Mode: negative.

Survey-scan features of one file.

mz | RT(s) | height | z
405.268 | 897 | 4.1e1 | -
104.926 | 897 | 1.2e1 | -
299.769 | 897 | 6.1e0 | -
421.222 | 897 | 2.1e1 | -
200.858 | 898 | 3.9e1 | -
113.927 | 898 | 2.1e1 | -
102.936 | 898 | 2.1e1 | -
486.281 | 898 | 1.6e1 | -
118.927 | 899 | 2.2e1 | -
406.271 | 899 | 1.5e1 | -
263.165 | 899 | 1.4e1 | -
118.907 | 899 | 1.3e1 | -
183.857 | 899 | 1.2e1 | -
210.822 | 899 | 1.1e1 | -
326.187 | 900 | 1.3e1 | -
713.167 | 900 | 2.1e1 | -
308.756 | 900 | 1.5e1 | -
197.861 | 901 | 1.6e1 | -
310.751 | 901 | 1.1e1 | -
153.867 | 901 | 9.1e0 | -
170.834 | 901 | 2.6e1 | -
135.894 | 901 | 2.0e1 | -
113.924 | 902 | 2.3e1 | -
187.856 | 902 | 8.1e0 | -
1023.300 | 902 | 5.1e0 | -
683.463 | 902 | 2.9e1 | -
208.827 | 902 | 2.3e1 | -
311.174 | 903 | 8.7e0 | -
125.928 | 903 | 4.7e1 | -
201.855 | 903 | 2.4e1 | -
101.929 | 904 | 3.2e1 | -
241.796 | 904 | 1.0e1 | -
293.184 | 904 | 4.2e1 | -
234.823 | 904 | 1.7e1 | -
267.788 | 904 | 7.1e0 | -
172.832 | 905 | 2.1e1 | -
321.211 | 905 | 1.6e1 | -
200.858 | 906 | 4.4e1 | -
713.181 | 906 | 2.7e1 | 1
114.936 | 906 | 3.4e1 | -
